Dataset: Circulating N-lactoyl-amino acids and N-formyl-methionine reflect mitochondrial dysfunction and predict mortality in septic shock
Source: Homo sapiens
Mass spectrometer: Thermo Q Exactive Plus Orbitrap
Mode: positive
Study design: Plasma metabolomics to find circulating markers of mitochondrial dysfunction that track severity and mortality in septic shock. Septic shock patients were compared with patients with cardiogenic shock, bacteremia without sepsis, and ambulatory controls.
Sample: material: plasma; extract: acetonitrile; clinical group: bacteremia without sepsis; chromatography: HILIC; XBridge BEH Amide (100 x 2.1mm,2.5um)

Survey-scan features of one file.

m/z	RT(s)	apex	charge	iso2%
81.045	413	1.0e5	-	-
226.106	413	9.6e4	-	-
403.084	413	9.2e4	-	-
315.121	413	8.7e4	-	-
204.111	413	7.5e4	-	-
192.106	413	7.4e4	-	-
312.051	413	6.9e4	-	-
263.088	413	6.8e4	-	-
523.072	413	6.8e4	-	-
409.104	413	6.0e4	-	-
638.100	413	5.6e4	-	-
204.098	413	5.1e4	-	-
191.091	413	5.1e4	-	-
435.180	413	4.3e4	-	-
161.038	413	4.1e4	-	-
329.096	413	3.6e4	-	-
213.160	413	3.6e4	-	-
781.038	413	3.6e4	-	-
149.056	413	3.5e4	-	-
647.124	413	3.4e4	-	-
375.009	414	4.0e5	-	-
132.077	414	2.0e5	-	-
667.100	414	1.9e5	1	-
162.076	414	1.3e5	-	-
338.065	414	7.8e4	-	-
387.151	414	6.0e4	-	-
188.176	414	5.0e4	-	-
699.035	414	4.3e4	-	-
348.070	414	3.8e4	-	-
318.060	414	3.4e4	-	-
75.055	415	4.0e5	-	-
315.148	415	8.0e4	-	-
437.187	415	6.7e4	-	-
370.999	415	5.4e4	-	-
412.964	415	3.7e4	-	-
195.121	415	3.6e4	-	-
711.063	415	3.6e4	-	-
199.108	415	3.4e4	-	-
419.177	416	2.4e5	1	-
359.044	416	1.9e5	-	-
232.141	416	1.1e5	-	-
651.134	416	4.3e4	-	-
430.026	416	3.8e4	-	-
288.004	416	3.5e4	-	-
295.150	418	5.9e5	1	-
301.170	418	4.7e5	-	-
522.203	418	1.9e5	-	-
451.005	418	1.8e5	-	-
315.267	418	1.3e5	-	-
129.102	418	9.7e4	-	-
527.159	418	9.0e4	-	-
390.982	418	7.7e4	-	-
350.229	418	6.7e4	-	-
325.113	418	6.5e4	-	-
698.029	418	6.0e4	-	-
494.967	418	5.8e4	-	-
765.074	418	4.6e4	-	-
545.054	418	4.2e4	-	-
178.123	418	3.6e4	-	-
487.166	418	3.4e4	-	-
194.103	419	6.6e4	-	-
381.026	419	5.9e4	-	-
727.029	419	4.7e4	-	-
225.208	419	4.2e4	-	-
337.062	420	6.2e5	-	-
215.016	420	1.4e5	-	-
344.014	420	1.3e5	-	-
396.990	420	1.3e5	-	-
332.193	420	1.3e5	-	-
239.139	420	9.9e4	-	-
689.082	420	9.7e4	-	-
707.742	420	5.5e4	2	-
87.046	420	4.9e4	-	-
720.011	420	3.3e4	-	-
260.161	421	4.9e4	-	-
247.140	422	5.5e4	-	-
239.106	422	4.4e4	-	-
291.155	424	1.9e5	-	-
297.175	424	1.4e5	-	-
571.069	424	1.1e5	1	-
304.162	424	8.6e4	-	-
198.037	424	7.9e4	-	-
314.182	424	7.8e4	-	-
593.051	424	7.2e4	-	-
227.064	424	6.9e4	-	-
219.134	424	6.9e4	-	-
324.165	424	4.5e4	-	-
331.147	424	3.5e4	-	-
615.033	424	3.4e4	-	-
457.161	424	3.3e4	-	-
177.087	425	6.7e5	1	-
257.074	425	2.0e5	1	-
472.986	425	1.1e5	-	-
306.977	425	1.0e5	-	-
256.300	425	1.0e5	-	-
171.077	425	6.8e4	-	-
300.969	425	5.5e4	-	-
501.199	425	4.7e4	-	-
286.991	425	3.8e4	-	-
330.098	425	3.7e4	-	-
